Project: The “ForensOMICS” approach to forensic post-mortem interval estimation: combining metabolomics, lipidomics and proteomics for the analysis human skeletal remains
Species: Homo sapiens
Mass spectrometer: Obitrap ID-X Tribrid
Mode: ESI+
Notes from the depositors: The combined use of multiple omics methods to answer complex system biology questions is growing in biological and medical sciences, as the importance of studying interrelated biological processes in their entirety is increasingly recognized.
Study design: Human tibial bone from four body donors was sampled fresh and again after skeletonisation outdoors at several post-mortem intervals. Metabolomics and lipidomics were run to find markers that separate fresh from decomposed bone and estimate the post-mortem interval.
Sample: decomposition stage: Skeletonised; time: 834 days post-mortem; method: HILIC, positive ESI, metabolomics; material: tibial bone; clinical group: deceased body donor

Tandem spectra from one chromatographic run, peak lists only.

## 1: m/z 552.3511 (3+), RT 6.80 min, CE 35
strong (>30%): 147.345 147.354 147.363 147.372 173.459 177.111 213.524 251.665 414.636 419.033 535.454 880.875 1181.376 1581.292
medium (5-30%): 147.380 251.694 327.366 544.365

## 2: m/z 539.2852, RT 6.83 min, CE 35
strong (>30%): 89.059 133.085 330.843
medium (5-30%): 73.003 189.059 352.710 407.447 429.491 495.395

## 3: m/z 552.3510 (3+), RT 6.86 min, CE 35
strong (>30%): 142.763 173.463 177.111 199.124 221.137 233.392 237.077 263.384 367.872 535.453 962.540 1297.212 1336.250
medium (5-30%): 144.265 156.295 195.658

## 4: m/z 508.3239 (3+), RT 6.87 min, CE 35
strong (>30%): 133.085 147.358 173.460 177.111
medium (5-30%): 132.823 147.350 147.369 147.377 221.640 263.836 338.429 446.667 491.429 594.675 642.734 765.158 850.382 1372.194

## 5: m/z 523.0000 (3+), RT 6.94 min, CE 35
strong (>30%): 133.085 173.456 173.466 177.111
medium (5-30%): 162.910 328.678 379.766 391.351 410.100 443.823 546.764 577.354 623.632 723.951 879.027 905.594 1032.171 1126.108

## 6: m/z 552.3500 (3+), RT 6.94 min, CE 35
strong (>30%): 173.462 177.111
medium (5-30%): 150.441 157.714 160.013 179.651 189.086 210.288 221.137 247.088 353.340 486.538 535.453 573.490 1032.039 1412.499

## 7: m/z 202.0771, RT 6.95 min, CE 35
strong (>30%): 202.077
weak (<5%): 72.893 111.028 147.062 180.803

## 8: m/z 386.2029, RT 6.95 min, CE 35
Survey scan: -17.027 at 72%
strong (>30%): 86.060 131.081
medium (5-30%): 70.065 145.075 165.005 165.073 274.769 357.036

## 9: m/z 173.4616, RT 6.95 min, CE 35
strong (>30%): 173.464
medium (5-30%): 54.108 55.118 69.390 84.588 104.162 105.276

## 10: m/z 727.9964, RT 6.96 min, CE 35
strong (>30%): 89.060 133.086 175.138 221.757 244.151 259.817 310.346

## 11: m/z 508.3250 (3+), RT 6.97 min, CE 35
strong (>30%): 133.085 173.456 173.463 221.137 491.429
medium (5-30%): 161.298 177.111 210.255 225.084 232.039 243.145 321.481 332.071 366.768 418.937 460.518 498.883 547.605

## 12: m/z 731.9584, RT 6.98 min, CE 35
strong (>30%): 89.060 133.086
medium (5-30%): 87.021 87.044 95.913 177.112 180.169 184.144 221.139 231.203 234.969 241.108 279.022 355.307

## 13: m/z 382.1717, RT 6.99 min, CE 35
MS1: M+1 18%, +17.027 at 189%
strong (>30%): 70.065 101.897 140.959 183.076 254.112
medium (5-30%): 65.896 115.075 182.907 227.962

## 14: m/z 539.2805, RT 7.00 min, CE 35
strong (>30%): 89.059 208.959 330.844 392.455 424.911

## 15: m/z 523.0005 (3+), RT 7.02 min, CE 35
strong (>30%): 133.085 147.354 147.363 147.372 173.461 177.112 221.137 692.206
medium (5-30%): 147.336 147.345 147.381 157.396 203.930 222.831 346.208 520.854 718.443 810.470

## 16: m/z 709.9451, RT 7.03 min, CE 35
strong (>30%): 89.060 133.086
medium (5-30%): 83.073 87.044 136.076 177.113 177.827 189.871 475.119 496.271 664.457

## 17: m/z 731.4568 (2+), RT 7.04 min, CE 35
strong (>30%): 133.085 147.344 147.354 147.364 173.461 177.111
medium (5-30%): 147.373 182.449 221.137 309.940 362.508 364.130 364.618 381.295 403.927 784.571 846.479 894.207

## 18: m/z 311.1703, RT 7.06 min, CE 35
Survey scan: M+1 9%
strong (>30%): 70.065 112.075 153.102 169.097 198.123 311.170
medium (5-30%): 141.102 171.885 296.048

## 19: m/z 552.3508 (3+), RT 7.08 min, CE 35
strong (>30%): 147.347 147.355 147.365 147.373 171.788 173.459 177.112 185.531 209.693 221.137 221.677 242.149 364.116 398.770 535.453 581.417 683.728 1617.397

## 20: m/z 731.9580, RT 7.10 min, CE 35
strong (>30%): 89.060 133.086
medium (5-30%): 87.044 131.968 147.950 177.112 203.169 221.138 263.170 367.880 386.245 449.280 470.290

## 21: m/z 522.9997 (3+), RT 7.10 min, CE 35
strong (>30%): 133.085 147.342 147.351 147.360 147.369 173.463 177.111 382.208 1058.518 1183.863 1299.227
medium (5-30%): 132.002 147.378 242.530 245.321 273.233 298.925 779.446

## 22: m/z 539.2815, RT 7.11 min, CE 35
strong (>30%): 89.059 133.085 330.844 351.422 488.499
medium (5-30%): 152.152 242.149

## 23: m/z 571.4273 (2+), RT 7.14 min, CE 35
strong (>30%): 133.085 147.359 147.368 173.460 221.639
medium (5-30%): 147.339 147.350 147.379 224.106 241.673 310.270 321.252 358.736 523.585 847.766 925.548 1091.411 1111.779

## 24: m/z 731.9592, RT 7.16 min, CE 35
strong (>30%): 87.044 89.060 133.086
medium (5-30%): 87.059 96.916 177.112 199.886 399.348 509.661 718.212

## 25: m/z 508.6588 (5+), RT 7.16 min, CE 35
strong (>30%): 173.455 173.465 221.138 491.223 491.429
medium (5-30%): 177.111 203.105 207.721 222.471 240.560 306.905 430.347 443.553 539.560 615.149 856.900 1109.993

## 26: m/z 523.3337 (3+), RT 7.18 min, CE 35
strong (>30%): 133.085 173.461 177.111 228.639 269.815 331.357 607.696 637.208 657.978 696.738
medium (5-30%): 139.212 146.462 173.030 174.776 233.923 462.397 549.198 570.197

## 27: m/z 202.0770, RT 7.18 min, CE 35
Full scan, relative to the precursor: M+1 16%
strong (>30%): 202.077
weak (<5%): 53.893 114.956 150.823 178.169

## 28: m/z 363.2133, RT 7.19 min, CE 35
strong (>30%): 363.213
medium (5-30%): 70.065 77.054 78.006 90.980 122.096 137.896 159.886 161.899 165.065 179.117 185.102 214.864 222.806 268.028 328.175 356.977

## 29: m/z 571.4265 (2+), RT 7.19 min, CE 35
strong (>30%): 133.085 173.463
medium (5-30%): 116.295 125.987 134.138 149.684 153.401 153.955 166.360 177.111 288.378 295.792 486.556 517.443 642.064 782.538 822.100 886.974

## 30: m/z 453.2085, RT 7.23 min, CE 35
strong (>30%): 70.065 109.974 149.875 183.077 246.808 251.176 291.804 318.791 336.802 341.838 376.357 415.902 453.208
medium (5-30%): 83.883 162.844 237.938 268.775

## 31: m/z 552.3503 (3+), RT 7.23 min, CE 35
strong (>30%): 173.459 177.111 221.137 269.641 474.372 552.350 856.951
medium (5-30%): 159.996 207.002 239.759 269.931 387.994 416.572 471.217 543.350 588.575 1023.253 1218.951

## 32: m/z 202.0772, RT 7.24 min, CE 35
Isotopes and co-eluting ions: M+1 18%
strong (>30%): 202.077
medium (5-30%): 147.340 147.350 147.360
weak (<5%): 52.200 57.927 88.740 114.956 118.455 128.464 144.636 145.523 147.330 147.368 173.462 180.478

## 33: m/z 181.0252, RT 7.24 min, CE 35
strong (>30%): 139.987
medium (5-30%): 62.929 79.955 97.966 122.961 163.003 181.025
weak (<5%): 56.975 101.010 104.951 145.977 146.924

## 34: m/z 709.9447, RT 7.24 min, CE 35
strong (>30%): 89.060 133.086
medium (5-30%): 87.044 94.863 177.112 318.913 590.046 597.976

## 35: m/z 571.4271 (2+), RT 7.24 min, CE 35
strong (>30%): 133.085 173.457 173.466
medium (5-30%): 135.194 149.421 149.841 199.989 253.813 255.878 260.898 283.174 320.829 400.012 433.865 474.728 664.513 799.225 1038.808

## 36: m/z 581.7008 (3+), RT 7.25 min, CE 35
strong (>30%): 147.340 147.350 147.358 147.367 147.376 147.384 173.459 173.872 177.112 261.108 261.125 340.030 388.398 392.425 481.054 797.755 1007.700 1231.265

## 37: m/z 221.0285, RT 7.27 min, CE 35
strong (>30%): 90.980 115.975 133.001 133.985 175.023
medium (5-30%): 60.055 61.986 73.953 74.961 91.964 108.990 151.012 157.001 157.996 174.028
weak (<5%): 116.959

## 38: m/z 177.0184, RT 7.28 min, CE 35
strong (>30%): 118.086 135.981
medium (5-30%): 59.010 59.073 71.011 109.141 145.133

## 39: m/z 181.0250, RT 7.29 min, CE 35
strong (>30%): 139.987
medium (5-30%): 62.929 79.955 97.966 121.977 122.961 149.983 163.003 181.025
weak (<5%): 102.933 104.950 116.972 145.977 163.999

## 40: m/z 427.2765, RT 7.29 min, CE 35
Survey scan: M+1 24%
strong (>30%): 92.946 109.925 131.020 177.909 221.246 222.004 272.148 286.140 299.169 320.791 322.047 338.801 390.082

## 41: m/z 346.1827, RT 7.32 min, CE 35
strong (>30%): 60.055
medium (5-30%): 75.026 93.036 116.052 117.072 138.056 148.993 167.874 169.032 179.909 190.196 194.058 217.036 218.806 304.229 331.275 336.109

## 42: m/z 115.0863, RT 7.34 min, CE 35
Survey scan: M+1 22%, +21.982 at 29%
strong (>30%): 70.065 97.076 115.086
medium (5-30%): 54.034 55.054 56.049 66.085 72.080 80.049 108.974

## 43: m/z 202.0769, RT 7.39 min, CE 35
strong (>30%): 202.077
medium (5-30%): 72.080 86.096 147.352 147.362 173.462
weak (<5%): 52.190 58.412 76.125 83.491 86.259 98.170 99.840 103.773 116.399 147.332 147.343 147.372

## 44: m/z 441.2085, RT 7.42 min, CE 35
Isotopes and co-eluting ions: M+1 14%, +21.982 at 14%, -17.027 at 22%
strong (>30%): 70.065 296.124 367.160
medium (5-30%): 142.854 153.846 243.145 247.270 268.129 432.207

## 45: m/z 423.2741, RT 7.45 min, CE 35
strong (>30%): 70.065 226.118 239.148 280.916 355.734
medium (5-30%): 73.052 103.041 115.954 133.085 212.194

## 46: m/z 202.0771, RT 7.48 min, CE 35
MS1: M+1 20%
strong (>30%): 202.077
weak (<5%): 86.096 95.084 106.098 143.081

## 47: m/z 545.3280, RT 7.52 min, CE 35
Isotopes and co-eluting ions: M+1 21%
strong (>30%): 428.249 545.328
medium (5-30%): 72.080 77.972 142.889 143.117 171.112 185.901 215.057 256.165 299.302 302.958 325.187 410.238 478.519 491.194 527.320 538.852

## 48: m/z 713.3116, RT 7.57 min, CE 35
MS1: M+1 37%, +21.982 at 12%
strong (>30%): 136.076
medium (5-30%): 89.060 133.086 137.079 223.108 223.250 237.129 249.001 365.161 383.420 430.216 448.228 458.213

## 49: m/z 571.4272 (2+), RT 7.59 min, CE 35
strong (>30%): 133.086 136.468 147.316 147.334 147.344 147.353 147.364 147.374 147.382 149.929 160.525 173.458 173.465 201.030 221.639 228.381 410.242 1080.380

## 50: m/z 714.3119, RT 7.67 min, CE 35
strong (>30%): 89.060 133.086 136.076 287.118 534.735 708.609

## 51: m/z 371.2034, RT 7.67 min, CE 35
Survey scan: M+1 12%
strong (>30%): 70.065 86.871 115.087 175.833 225.247 232.733 249.277 268.264 371.204

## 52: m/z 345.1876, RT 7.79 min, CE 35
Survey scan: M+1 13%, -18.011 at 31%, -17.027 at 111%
strong (>30%): 70.065 345.188
medium (5-30%): 90.063 95.060 140.081 141.813 315.077

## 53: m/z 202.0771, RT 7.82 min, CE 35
strong (>30%): 202.077
weak (<5%): 57.912 75.053 83.022 95.013 133.055 172.906

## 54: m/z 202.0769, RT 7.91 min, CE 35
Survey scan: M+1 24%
strong (>30%): 202.077
weak (<5%): 105.025 122.122 129.046 161.092 187.004

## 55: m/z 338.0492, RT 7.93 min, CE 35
strong (>30%): 173.463
medium (5-30%): 66.948 75.843 82.927 105.179 159.915 287.666

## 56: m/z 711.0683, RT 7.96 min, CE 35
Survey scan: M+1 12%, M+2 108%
strong (>30%): 177.044 179.041 283.051 285.048 287.045 338.052
medium (5-30%): 89.060 133.086 220.110 261.326 336.053 389.801 479.760 693.289

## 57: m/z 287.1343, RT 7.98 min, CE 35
strong (>30%): 86.060 131.081
medium (5-30%): 77.904 127.993

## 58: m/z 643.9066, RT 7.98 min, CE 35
strong (>30%): 86.103 89.059 110.977 125.872 133.085 253.208 273.285 308.841 491.842 502.896 545.833 569.409 601.125

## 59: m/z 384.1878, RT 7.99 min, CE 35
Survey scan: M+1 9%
strong (>30%): 70.065 115.086 117.090 199.071 203.193 230.794 344.325 348.032

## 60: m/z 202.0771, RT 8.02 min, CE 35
strong (>30%): 202.077
medium (5-30%): 102.091 173.458
weak (<5%): 57.800 58.663 72.110 80.638 81.263 107.389 145.367

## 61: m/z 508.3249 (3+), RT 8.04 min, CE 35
strong (>30%): 133.085 147.336 147.345 147.355 147.364 147.373 147.382 173.459 221.137 272.964 338.156 393.548 491.429 547.536 551.700 926.748 1008.944 1096.331

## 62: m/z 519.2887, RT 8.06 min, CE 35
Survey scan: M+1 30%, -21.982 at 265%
strong (>30%): 418.242 519.289
medium (5-30%): 219.813 354.758 475.263

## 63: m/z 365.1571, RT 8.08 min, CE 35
strong (>30%): 173.461 365.157
medium (5-30%): 63.061 63.143 79.189 95.514 158.509 252.197 263.357

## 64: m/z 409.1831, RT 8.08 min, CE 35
strong (>30%): 409.183
medium (5-30%): 120.138 159.043 196.917 311.331 362.663

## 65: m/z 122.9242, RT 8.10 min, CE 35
strong (>30%): 81.044 95.060
medium (5-30%): 60.017 79.090

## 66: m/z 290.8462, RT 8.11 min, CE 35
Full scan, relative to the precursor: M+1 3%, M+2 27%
strong (>30%): 122.924
weak (<5%): 60.906 135.832 159.171 194.864 199.846 206.885 215.112 239.832 242.753

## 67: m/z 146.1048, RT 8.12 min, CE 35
strong (>30%): 86.060 87.063
medium (5-30%): 60.055 129.085
weak (<5%): 61.052 61.059 146.105

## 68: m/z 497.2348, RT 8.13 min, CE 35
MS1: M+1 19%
strong (>30%): 497.234
weak (<5%): 111.132 177.224 215.838 265.888 359.430 389.443

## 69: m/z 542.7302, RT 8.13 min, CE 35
strong (>30%): 122.924 206.885 290.846
medium (5-30%): 280.778
weak (<5%): 76.959 169.140

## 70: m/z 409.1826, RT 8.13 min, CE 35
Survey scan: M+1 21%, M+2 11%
strong (>30%): 409.183
weak (<5%): 84.969 206.789 276.896 394.834

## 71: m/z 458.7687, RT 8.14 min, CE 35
strong (>30%): 122.924 206.885
medium (5-30%): 179.839 290.845 358.403 391.256 399.038
weak (<5%): 75.933 145.867 153.980 161.060 426.775

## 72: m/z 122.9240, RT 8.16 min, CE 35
strong (>30%): 80.049 88.929 89.115 109.062

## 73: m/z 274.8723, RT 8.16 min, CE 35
strong (>30%): 122.924
medium (5-30%): 63.095 108.129
weak (<5%): 60.988

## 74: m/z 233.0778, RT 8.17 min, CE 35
strong (>30%): 95.849 156.636 173.463
medium (5-30%): 106.194 120.331 128.846 147.217 225.283
